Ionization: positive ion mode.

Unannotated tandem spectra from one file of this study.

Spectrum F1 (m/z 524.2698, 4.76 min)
524.2698 : 100%

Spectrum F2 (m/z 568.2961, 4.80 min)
99.0440 : 100%, 568.2960 : 42%

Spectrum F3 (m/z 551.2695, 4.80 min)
551.2695 : 100%

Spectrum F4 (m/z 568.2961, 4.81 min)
99.0440 : 100%, 568.2958 : 40%

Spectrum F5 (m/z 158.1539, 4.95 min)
158.1540 : 100%, 102.0913 : 12%

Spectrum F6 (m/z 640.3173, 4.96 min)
99.0441 : 100%, 640.3169 : 51%

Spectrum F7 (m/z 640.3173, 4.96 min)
640.3173 : 100%

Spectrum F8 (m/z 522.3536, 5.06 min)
522.3536 : 100%, 504.3430 : 28%

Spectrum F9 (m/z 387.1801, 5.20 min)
387.1801 : 100%

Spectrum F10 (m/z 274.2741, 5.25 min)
274.2747 : 100%, 256.2636 : 60%

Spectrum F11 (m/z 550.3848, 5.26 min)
550.3849 : 100%

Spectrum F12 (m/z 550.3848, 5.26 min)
550.3856 : 100%, 532.3740 : 49%, 488.3845 : 18%

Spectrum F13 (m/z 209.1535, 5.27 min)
209.1540 : 100%, 209.1174 : 26%

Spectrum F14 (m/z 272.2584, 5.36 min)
272.2584 : 100%

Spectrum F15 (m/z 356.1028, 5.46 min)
356.1030 : 100%, 310.0975 : 34%

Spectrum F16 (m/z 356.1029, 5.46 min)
356.1031 : 100%, 310.0976 : 34%

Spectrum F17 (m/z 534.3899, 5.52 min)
534.3899 : 100%

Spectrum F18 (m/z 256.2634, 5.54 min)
256.2633 : 100%

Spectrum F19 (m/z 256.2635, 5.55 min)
256.2635 : 100%, 238.2531 : 8%

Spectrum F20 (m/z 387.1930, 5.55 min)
387.1930 : 100%

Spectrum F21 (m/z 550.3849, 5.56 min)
550.3849 : 100%

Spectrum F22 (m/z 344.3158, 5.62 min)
344.3161 : 100%, 60.0444 : 38%

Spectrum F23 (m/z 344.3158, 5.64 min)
344.3158 : 100%

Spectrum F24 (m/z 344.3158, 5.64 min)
344.3160 : 100%, 60.0444 : 36%

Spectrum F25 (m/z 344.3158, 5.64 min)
344.3159 : 100%, 60.0444 : 40%

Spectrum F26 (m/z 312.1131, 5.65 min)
312.1132 : 100%, 185.0710 : 40%

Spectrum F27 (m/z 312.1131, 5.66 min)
312.1131 : 100%

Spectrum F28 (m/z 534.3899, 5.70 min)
534.3899 : 100%

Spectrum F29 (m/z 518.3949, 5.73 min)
518.3949 : 100%

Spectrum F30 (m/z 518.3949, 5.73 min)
518.3951 : 100%, 391.3320 : 60%, 57.5998 : 5%, 392.3352 : 3%

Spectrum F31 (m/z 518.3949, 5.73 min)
518.3953 : 100%, 391.3318 : 58%

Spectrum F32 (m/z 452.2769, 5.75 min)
452.2769 : 100%

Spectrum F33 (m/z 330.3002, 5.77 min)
330.3003 : 100%

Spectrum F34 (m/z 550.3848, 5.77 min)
550.3849 : 100%

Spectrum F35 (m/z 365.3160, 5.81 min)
365.3162 : 100%, 347.3056 : 21%

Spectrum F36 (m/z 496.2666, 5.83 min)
496.2667 : 100%

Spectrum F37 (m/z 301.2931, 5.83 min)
300.2898 : 100%, 301.2931 : 20%

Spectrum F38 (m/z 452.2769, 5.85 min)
311.2584 : 100%, 452.2733 : 78%

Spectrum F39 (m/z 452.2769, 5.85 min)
311.2582 : 100%, 452.2772 : 28%

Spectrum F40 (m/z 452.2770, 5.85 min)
452.2770 : 100%

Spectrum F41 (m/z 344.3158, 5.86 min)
344.3158 : 100%

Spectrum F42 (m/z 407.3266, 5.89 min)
407.3267 : 100%

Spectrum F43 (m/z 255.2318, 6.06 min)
255.2318 : 100%

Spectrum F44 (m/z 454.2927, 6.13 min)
454.2926 : 100%

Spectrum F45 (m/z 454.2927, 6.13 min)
313.2739 : 100%, 454.2914 : 13%

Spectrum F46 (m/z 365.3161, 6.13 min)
365.3161 : 100%

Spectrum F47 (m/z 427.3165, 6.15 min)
427.3165 : 100%

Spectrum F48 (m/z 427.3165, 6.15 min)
427.3165 : 100%, 266.2844 : 19%

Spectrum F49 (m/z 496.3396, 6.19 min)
496.3395 : 100%

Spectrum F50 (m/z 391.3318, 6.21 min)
391.3318 : 100%

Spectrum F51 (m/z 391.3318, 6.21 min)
391.3321 : 100%, 391.1978 : 1%

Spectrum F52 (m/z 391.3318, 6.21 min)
391.3325 : 100%

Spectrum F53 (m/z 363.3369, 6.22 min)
363.3369 : 100%

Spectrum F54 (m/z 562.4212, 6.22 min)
562.4212 : 100%

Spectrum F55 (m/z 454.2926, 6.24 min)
454.2926 : 100%

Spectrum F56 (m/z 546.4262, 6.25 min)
546.4263 : 100%

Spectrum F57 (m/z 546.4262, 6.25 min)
546.4265 : 100%, 419.3631 : 58%

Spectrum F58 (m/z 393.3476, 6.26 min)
393.3475 : 100%

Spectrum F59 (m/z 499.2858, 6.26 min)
498.2824 : 100%, 499.2858 : 25%

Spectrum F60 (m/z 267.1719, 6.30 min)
98.9842 : 100%
